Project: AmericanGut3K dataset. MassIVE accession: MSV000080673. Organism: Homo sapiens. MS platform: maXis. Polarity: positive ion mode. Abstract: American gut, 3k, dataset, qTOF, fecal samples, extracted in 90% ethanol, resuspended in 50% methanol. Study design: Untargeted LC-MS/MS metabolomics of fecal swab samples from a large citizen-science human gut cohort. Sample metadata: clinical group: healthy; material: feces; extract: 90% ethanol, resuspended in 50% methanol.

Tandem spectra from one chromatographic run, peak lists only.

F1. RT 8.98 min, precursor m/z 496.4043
MAJOR [over 33%]: 98.984, 457.342
MODERATE [8 to 33%]: 80.973, 167.177, 239.141, 267.171, 390.032, 435.356, 494.577
MINOR [up to 8%]: 261.168, 273.239, 296.137, 299.353, 323.193, 336.373, 357.803, 435.219, 468.355

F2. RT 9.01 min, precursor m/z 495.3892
MAJOR [over 33%]: 98.984
MODERATE [8 to 33%]: 435.341, 457.340
MINOR [up to 8%]: 116.995, 135.121, 143.106, 151.098, 155.025, 197.152, 228.203, 236.248, 255.234, 267.168, 409.324, 436.352, 437.260, 452.359, 493.227

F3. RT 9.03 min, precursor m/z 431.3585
MAJOR [over 33%]: 98.983
MODERATE [8 to 33%]: 116.994, 165.093, 429.284
MINOR [up to 8%]: 133.101, 147.118, 152.039, 155.070, 165.052, 179.055, 267.165, 291.197, 301.247, 341.193, 370.325, 375.345, 395.329, 428.303

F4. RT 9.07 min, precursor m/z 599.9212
MAJOR [over 33%]: 227.201, 255.234, 599.922
MODERATE [8 to 33%]: 87.044, 117.092, 195.121, 215.141, 219.205, 283.264, 328.756, 356.073, 436.285, 438.307, 578.568, 596.418, 596.740, 597.444, 597.946

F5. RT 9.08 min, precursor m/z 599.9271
MAJOR [over 33%]: 227.200, 255.233, 599.924
MODERATE [8 to 33%]: 87.044, 124.088, 171.135, 175.130, 178.105, 183.169, 190.118, 227.231, 243.124, 256.235, 327.214, 430.280, 463.359, 487.334, 597.940

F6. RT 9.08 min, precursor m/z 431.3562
MAJOR [over 33%]: 98.984
MODERATE [8 to 33%]: 167.068
MINOR [up to 8%]: 80.975, 85.104, 93.068, 116.996, 117.069, 137.060, 146.064, 168.083, 188.078, 192.086, 207.097, 283.223, 387.383, 403.319, 429.292, 429.379

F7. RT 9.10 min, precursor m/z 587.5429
MAJOR [over 33%]: 587.551
MODERATE [8 to 33%]: 76.058, 117.090, 133.088, 157.118, 186.118, 199.170, 233.174, 255.234, 283.264, 389.264, 475.160, 528.360, 531.248, 558.012, 585.485
MINOR [up to 8%]: 165.084, 280.266

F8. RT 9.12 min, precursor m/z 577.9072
MAJOR [over 33%]: 117.090, 175.133, 186.123, 227.203, 233.178, 255.235
MODERATE [8 to 33%]: 81.030, 101.059, 204.154, 234.182, 283.263, 291.216, 315.212, 324.289, 546.371, 575.382, 575.434, 576.389

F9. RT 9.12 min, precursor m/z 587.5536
MAJOR [over 33%]: 587.547
MODERATE [8 to 33%]: 81.025, 87.043, 89.058, 173.118, 175.134, 186.122, 199.166, 219.162, 273.189, 311.288, 413.975, 476.009, 511.262, 537.419, 585.471
MINOR [up to 8%]: 163.146, 177.115

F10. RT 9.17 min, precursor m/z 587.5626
MAJOR [over 33%]: 117.093, 186.122, 204.153, 233.174, 234.187, 253.192, 309.286, 458.690, 558.035, 585.357
MODERATE [8 to 33%]: 131.071, 193.143, 259.009, 284.252, 311.282, 495.983, 582.882, 585.479

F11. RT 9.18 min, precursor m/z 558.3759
MAJOR [over 33%]: 124.085, 558.374
MODERATE [8 to 33%]: 87.045, 117.091, 123.090, 203.131, 204.843, 211.212, 227.041, 227.202, 255.243, 256.232, 264.277, 284.821, 541.476, 555.431, 555.884, 556.357

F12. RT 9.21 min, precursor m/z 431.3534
MAJOR [over 33%]: 98.984
MODERATE [8 to 33%]: 151.077, 167.068, 168.073
MINOR [up to 8%]: 89.061, 157.097, 165.089, 177.091, 193.085, 203.115, 205.132, 207.099, 221.113, 222.168, 230.155, 267.169, 429.296, 429.378

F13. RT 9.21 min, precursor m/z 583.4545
MAJOR [over 33%]: 581.438, 583.450
MINOR [up to 8%]: 111.108, 117.090, 186.125, 224.168, 283.257, 311.294, 335.200, 351.222, 379.243, 558.133, 580.248, 580.530, 580.944, 581.278, 581.367, 581.554

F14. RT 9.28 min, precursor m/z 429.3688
MAJOR [over 33%]: 165.090, 167.069, 427.305, 429.369
MODERATE [8 to 33%]: 121.099, 128.075, 151.078, 163.109, 166.072, 168.072, 177.094, 177.125, 181.088, 188.084, 191.110, 209.116, 219.139, 267.270

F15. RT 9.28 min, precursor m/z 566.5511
MAJOR [over 33%]: 282.280, 310.311
MODERATE [8 to 33%]: 281.296, 283.284, 299.305, 309.323, 311.314, 327.334
MINOR [up to 8%]: 284.286, 310.263, 328.335

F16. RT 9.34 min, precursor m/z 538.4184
MAJOR [over 33%]: 282.278, 538.417
MODERATE [8 to 33%]: 87.041, 89.050, 101.070, 198.907, 228.196, 254.246, 271.150, 283.277, 299.923, 312.265, 340.275, 354.344, 370.331, 522.489, 535.391, 535.486

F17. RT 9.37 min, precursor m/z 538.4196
MAJOR [over 33%]: 281.292, 282.282, 538.420
MODERATE [8 to 33%]: 159.084, 175.147, 198.823, 198.914, 199.125, 254.255, 272.272, 283.281, 311.303, 354.310, 456.033, 460.806, 479.323, 535.488, 536.593

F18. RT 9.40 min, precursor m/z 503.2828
MAJOR [over 33%]: 503.287
MODERATE [8 to 33%]: 85.065, 443.360, 457.274, 500.398, 501.372, 501.403
MINOR [up to 8%]: 164.081, 201.161, 291.235, 321.238, 325.211, 360.208, 457.243, 461.331, 486.473, 501.295, 501.523

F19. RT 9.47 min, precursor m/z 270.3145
MAJOR [over 33%]: 270.317
MODERATE [8 to 33%]: 103.009
MINOR [up to 8%]: 151.109, 209.199, 210.963

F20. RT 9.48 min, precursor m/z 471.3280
MAJOR [over 33%]: 471.327
MODERATE [8 to 33%]: 370.248, 423.340
MINOR [up to 8%]: 83.087, 133.088, 170.113, 177.109, 242.052, 315.174, 427.260, 452.341, 469.377

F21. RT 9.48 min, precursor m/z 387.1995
MAJOR [over 33%]: 387.200
MODERATE [8 to 33%]: 131.085, 341.195, 371.213, 385.250, 385.296, 385.384
MINOR [up to 8%]: 97.065, 189.127, 275.123, 352.219, 353.235

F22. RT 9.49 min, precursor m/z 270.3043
MAJOR [over 33%]: 85.103, 251.241, 254.244

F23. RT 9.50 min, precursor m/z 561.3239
MAJOR [over 33%]: 310.310, 559.384, 561.328
MODERATE [8 to 33%]: 89.049, 124.088, 175.122, 247.210, 274.094, 282.280, 324.329, 371.267, 378.345, 515.321, 559.300, 559.331, 559.516
MINOR [up to 8%]: 285.219, 299.299

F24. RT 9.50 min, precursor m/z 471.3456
MAJOR [over 33%]: 471.339
MODERATE [8 to 33%]: 97.101, 126.921, 152.992, 177.119, 206.080, 277.200, 458.013, 468.464
MINOR [up to 8%]: 175.056, 328.165, 357.306, 468.361, 468.545, 469.038

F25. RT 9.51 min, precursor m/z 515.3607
MAJOR [over 33%]: 515.359
MODERATE [8 to 33%]: 228.229, 244.255, 257.269, 512.378, 512.523, 513.501
MINOR [up to 8%]: 81.069, 101.070, 151.147, 236.143, 242.248, 247.246, 290.820, 298.136, 385.183, 495.508, 496.491

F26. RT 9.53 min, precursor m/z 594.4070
MAJOR [over 33%]: 594.406
MODERATE [8 to 33%]: 90.066, 177.107, 215.144, 250.002, 255.238, 258.166, 283.264, 284.271, 310.309, 311.323, 327.343, 417.375, 458.966
MINOR [up to 8%]: 117.093, 145.061, 338.185, 592.348

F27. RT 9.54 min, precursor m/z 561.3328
MAJOR [over 33%]: 310.308, 559.381, 561.325
MODERATE [8 to 33%]: 124.088, 125.079, 281.290, 282.279, 559.526
MINOR [up to 8%]: 87.047, 103.969, 254.078, 262.260, 279.240, 315.149, 327.338, 516.322, 558.897, 559.069

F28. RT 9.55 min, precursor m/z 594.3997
MAJOR [over 33%]: 591.934, 594.407
MODERATE [8 to 33%]: 166.127, 195.146, 227.203, 235.239, 272.101, 283.265, 310.310, 311.308, 412.110, 496.319, 523.691, 531.452, 589.514, 591.386, 591.466, 592.404

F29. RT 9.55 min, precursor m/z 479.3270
MAJOR [over 33%]: 98.984, 479.321
MODERATE [8 to 33%]: 87.042, 124.935, 133.082, 227.202, 228.223, 267.170, 311.122, 312.303, 435.191
MINOR [up to 8%]: 268.168, 311.286, 435.251, 435.364, 459.288, 465.378, 477.224

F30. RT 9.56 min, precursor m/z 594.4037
MAJOR [over 33%]: 594.407
MODERATE [8 to 33%]: 83.086, 98.984, 117.094, 221.115, 225.040, 227.199, 234.842, 237.147, 264.269, 299.257, 310.310, 441.176, 583.416, 591.629, 592.376, 592.449
MINOR [up to 8%]: 283.260

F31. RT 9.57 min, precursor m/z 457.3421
MAJOR [over 33%]: 457.345
MODERATE [8 to 33%]: 153.004, 289.148, 455.331
MINOR [up to 8%]: 89.060, 164.117, 199.060, 201.068, 217.119, 270.240, 321.168, 331.240, 412.995

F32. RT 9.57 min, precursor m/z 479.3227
MAJOR [over 33%]: 98.983, 267.173, 479.324
MODERATE [8 to 33%]: 339.194, 387.058, 432.355, 436.333
MINOR [up to 8%]: 116.997, 145.099, 190.902, 227.214, 237.101, 307.080, 311.134, 433.070, 435.365, 477.301, 477.416

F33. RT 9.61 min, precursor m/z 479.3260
MAJOR [over 33%]: 98.982, 479.323
MODERATE [8 to 33%]: 243.268, 267.169, 311.132
MINOR [up to 8%]: 133.085, 145.086, 177.113, 311.296, 396.253, 430.969, 435.359, 436.348, 475.992

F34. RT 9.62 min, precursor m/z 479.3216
MAJOR [over 33%]: 98.984, 479.327
MODERATE [8 to 33%]: 124.941, 267.179, 435.377, 461.195
MINOR [up to 8%]: 283.147, 283.233, 285.185, 311.102, 311.145, 311.293, 339.176, 365.159, 424.233, 431.222, 434.047, 476.418

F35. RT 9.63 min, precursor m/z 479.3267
MAJOR [over 33%]: 98.984, 479.321
MODERATE [8 to 33%]: 171.104, 267.171, 436.369
MINOR [up to 8%]: 116.978, 116.997, 169.194, 171.134, 178.118, 219.130, 227.204, 339.109, 432.936, 435.355, 445.323, 465.333, 476.279

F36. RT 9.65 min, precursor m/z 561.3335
MAJOR [over 33%]: 559.380, 559.518
MODERATE [8 to 33%]: 87.049, 101.061, 115.073, 124.088, 161.133, 171.060, 173.077, 203.125, 227.212, 282.276, 299.302, 310.309, 330.832, 479.312, 515.320, 559.309

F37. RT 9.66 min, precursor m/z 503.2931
MAJOR [over 33%]: 243.112, 252.266, 311.298, 319.140, 457.277, 485.021, 500.436, 501.088, 501.305, 501.341
MODERATE [8 to 33%]: 120.090, 373.008, 500.367, 500.730, 500.877, 501.164, 501.383

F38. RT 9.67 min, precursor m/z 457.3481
MAJOR [over 33%]: 457.343
MODERATE [8 to 33%]: 137.062, 418.449
MINOR [up to 8%]: 316.191, 356.247, 397.300, 454.740

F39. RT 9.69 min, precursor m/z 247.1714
MAJOR [over 33%]: 124.086
MODERATE [8 to 33%]: 149.093
MINOR [up to 8%]: 107.059, 148.087, 165.115, 204.964, 206.134

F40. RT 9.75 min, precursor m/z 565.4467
MAJOR [over 33%]: 282.280, 565.448
MODERATE [8 to 33%]: 80.947, 157.122, 283.287, 299.306, 300.304, 309.325, 310.306, 367.104, 516.320, 561.378, 561.870, 562.326, 562.558, 563.307
MINOR [up to 8%]: 149.121, 361.251

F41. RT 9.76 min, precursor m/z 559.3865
MAJOR [over 33%]: 227.201, 559.382
MODERATE [8 to 33%]: 99.080, 124.085, 203.125, 233.167, 241.824, 272.959, 282.251, 311.283, 400.237, 415.235, 441.892, 515.321, 556.370, 556.421, 557.394
MINOR [up to 8%]: 395.395

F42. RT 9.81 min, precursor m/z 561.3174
MAJOR [over 33%]: 559.381, 561.324
MODERATE [8 to 33%]: 227.200, 282.282, 369.841, 457.277, 515.327, 559.513
MINOR [up to 8%]: 108.027, 153.051, 175.034, 255.232, 439.202, 468.480, 515.290, 533.543, 558.472, 558.535

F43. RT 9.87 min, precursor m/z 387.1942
MAJOR [over 33%]: 387.194
MODERATE [8 to 33%]: 131.067, 218.926, 341.203, 342.201, 385.253
MINOR [up to 8%]: 293.083, 330.994, 331.210, 339.245, 385.212

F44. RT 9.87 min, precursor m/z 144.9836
MAJOR [over 33%]: 121.966
MODERATE [8 to 33%]: 131.961, 144.983
MINOR [up to 8%]: 103.682

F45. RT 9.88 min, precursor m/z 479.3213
MAJOR [over 33%]: 479.323
MODERATE [8 to 33%]: 98.985
MINOR [up to 8%]: 124.941, 226.952, 253.178, 267.177, 268.153, 283.182, 311.133, 313.144, 431.348, 436.367, 477.228

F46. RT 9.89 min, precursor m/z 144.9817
MAJOR [over 33%]: 121.965
MODERATE [8 to 33%]: 131.962, 144.979
MINOR [up to 8%]: 103.897, 103.956

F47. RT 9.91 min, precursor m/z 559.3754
MAJOR [over 33%]: 559.375
MODERATE [8 to 33%]: 87.041, 124.085, 133.083, 515.310, 536.847, 556.410, 557.377
MINOR [up to 8%]: 88.045, 177.116, 284.293, 402.220, 415.226, 457.289, 541.402, 556.370, 556.895, 557.265

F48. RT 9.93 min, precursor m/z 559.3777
MAJOR [over 33%]: 559.386
MODERATE [8 to 33%]: 88.048, 124.084, 515.327, 557.380
MINOR [up to 8%]: 80.947, 87.046, 93.072, 145.079, 182.910, 195.103, 245.057, 252.996, 255.231, 283.262, 457.278, 458.273, 536.364

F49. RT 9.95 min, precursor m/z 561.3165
MAJOR [over 33%]: 559.383
MODERATE [8 to 33%]: 310.306, 515.311, 558.393, 559.521
MINOR [up to 8%]: 87.046, 282.286, 295.178, 299.314, 379.090, 401.159, 411.271, 422.332, 490.895, 516.366, 550.676, 558.595, 559.270

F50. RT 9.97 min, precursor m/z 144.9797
MAJOR [over 33%]: 121.965
MODERATE [8 to 33%]: 131.961, 144.982
MINOR [up to 8%]: 122.946, 123.965

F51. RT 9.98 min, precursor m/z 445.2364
MAJOR [over 33%]: 445.241
MODERATE [8 to 33%]: 443.294, 443.330
MINOR [up to 8%]: 103.074, 205.116, 218.908, 279.169, 301.149, 341.195, 369.218, 378.227, 388.391, 397.920, 400.877, 442.998, 443.119

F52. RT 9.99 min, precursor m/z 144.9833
MAJOR [over 33%]: 121.966, 144.981
MODERATE [8 to 33%]: 131.960
MINOR [up to 8%]: 122.966

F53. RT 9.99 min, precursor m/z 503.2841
MAJOR [over 33%]: 503.287
MODERATE [8 to 33%]: 175.073, 457.291
MINOR [up to 8%]: 106.047, 226.955, 323.101, 350.294, 360.317, 411.266, 457.239, 460.241, 473.185, 499.399, 501.345

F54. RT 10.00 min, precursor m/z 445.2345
MAJOR [over 33%]: 341.193, 399.232, 443.296, 443.331
MODERATE [8 to 33%]: 93.071, 165.093, 227.198, 443.192

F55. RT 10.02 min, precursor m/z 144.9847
MAJOR [over 33%]: 121.965
MODERATE [8 to 33%]: 131.961, 144.983
MINOR [up to 8%]: 86.036, 111.045, 118.062, 133.960

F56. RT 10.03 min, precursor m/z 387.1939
MAJOR [over 33%]: 387.195
MODERATE [8 to 33%]: 385.257, 385.296
MINOR [up to 8%]: 97.100, 244.933, 253.137, 304.964, 315.785, 341.198, 371.237, 382.737

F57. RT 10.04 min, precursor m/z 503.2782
MAJOR [over 33%]: 503.283
MODERATE [8 to 33%]: 454.227, 457.270, 501.385
MINOR [up to 8%]: 96.919, 146.085, 167.067, 357.178, 378.293, 399.178, 399.225, 456.326, 458.280, 500.361

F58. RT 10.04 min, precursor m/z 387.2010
MAJOR [over 33%]: 387.201
MODERATE [8 to 33%]: 341.204, 385.261
MINOR [up to 8%]: 82.946, 129.053, 241.074, 252.965, 289.126, 339.344, 385.343

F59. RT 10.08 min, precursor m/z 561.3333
MAJOR [over 33%]: 559.382
MODERATE [8 to 33%]: 130.059, 158.159, 228.190, 264.270, 282.268, 457.268, 496.974, 515.319, 559.516
MINOR [up to 8%]: 195.100, 284.296, 291.879, 352.191, 435.223, 451.289

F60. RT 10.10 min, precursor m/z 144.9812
MAJOR [over 33%]: 121.966, 131.960
MODERATE [8 to 33%]: 144.981
MINOR [up to 8%]: 100.110

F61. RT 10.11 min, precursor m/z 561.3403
MAJOR [over 33%]: 559.381
MODERATE [8 to 33%]: 183.062, 282.280, 479.323, 485.359, 536.848, 558.420, 559.513
MINOR [up to 8%]: 119.086, 167.068, 175.069, 255.224, 277.806, 281.291, 469.319, 500.294, 516.316

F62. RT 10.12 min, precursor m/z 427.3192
MAJOR [over 33%]: 80.946, 90.976, 163.111, 165.090, 175.113, 207.247, 343.131, 424.190, 424.363
MODERATE [8 to 33%]: 139.018, 409.315

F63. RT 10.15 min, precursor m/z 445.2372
MAJOR [over 33%]: 445.241
MODERATE [8 to 33%]: 89.057, 399.244, 443.320
MINOR [up to 8%]: 107.967, 165.091, 342.213, 352.132, 386.376, 400.229, 442.446, 442.979, 443.256

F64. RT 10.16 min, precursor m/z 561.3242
MAJOR [over 33%]: 559.383, 561.330
MODERATE [8 to 33%]: 124.087, 282.283, 498.336, 515.316, 559.445
MINOR [up to 8%]: 125.020, 133.091, 287.050, 299.300, 411.277, 457.268, 516.332, 520.031, 559.518, 559.550, 559.714

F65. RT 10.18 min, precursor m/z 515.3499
MAJOR [over 33%]: 515.354
MODERATE [8 to 33%]: 457.358
MINOR [up to 8%]: 226.942, 285.278, 370.222, 469.313, 477.026, 512.387

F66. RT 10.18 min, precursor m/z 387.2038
MAJOR [over 33%]: 346.998, 385.256, 385.287
MODERATE [8 to 33%]: 83.080, 90.980, 188.083, 223.095, 283.153, 341.195, 371.226, 385.185, 385.365

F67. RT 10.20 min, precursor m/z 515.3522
MAJOR [over 33%]: 515.355
MODERATE [8 to 33%]: 166.164, 512.390, 513.325, 513.417
MINOR [up to 8%]: 241.004, 255.127, 283.174, 283.256, 286.270, 311.142, 311.293, 333.181, 383.014, 446.016, 468.371, 471.294, 513.502

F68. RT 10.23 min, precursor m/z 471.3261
MAJOR [over 33%]: 471.328
MINOR [up to 8%]: 177.013, 229.221, 244.164, 283.173, 289.782, 351.145, 406.165, 413.234, 451.343, 468.266, 469.165, 469.374

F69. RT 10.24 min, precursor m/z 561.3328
MAJOR [over 33%]: 559.388
MODERATE [8 to 33%]: 124.087, 134.086, 282.276, 356.143, 411.122, 457.274, 469.311, 515.318, 516.316, 558.844, 559.523
MINOR [up to 8%]: 281.291, 363.342, 411.276, 502.867, 547.344, 559.246

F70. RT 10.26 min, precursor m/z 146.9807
MAJOR [over 33%]: 123.964
MODERATE [8 to 33%]: 104.876, 133.960, 146.979

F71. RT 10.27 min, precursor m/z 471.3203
MAJOR [over 33%]: 201.125, 323.221, 454.751, 468.536, 469.318, 469.390, 469.437

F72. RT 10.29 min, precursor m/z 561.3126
MAJOR [over 33%]: 559.382
MODERATE [8 to 33%]: 124.938, 206.130, 237.001, 274.877, 310.314, 501.349, 507.351, 516.303, 524.980, 559.513
MINOR [up to 8%]: 189.124, 200.974, 203.119, 279.150, 349.337, 369.101, 504.265

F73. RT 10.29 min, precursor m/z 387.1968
MAJOR [over 33%]: 385.264, 387.197
MODERATE [8 to 33%]: 149.132, 234.195, 284.814
MINOR [up to 8%]: 90.975, 139.111, 218.914, 341.189, 342.201

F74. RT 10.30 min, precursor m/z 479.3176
MAJOR [over 33%]: 479.321
MODERATE [8 to 33%]: 98.984, 160.910, 311.138, 476.273
MINOR [up to 8%]: 124.934, 207.103, 228.102, 268.172, 312.145, 332.808, 460.289, 476.416, 477.263
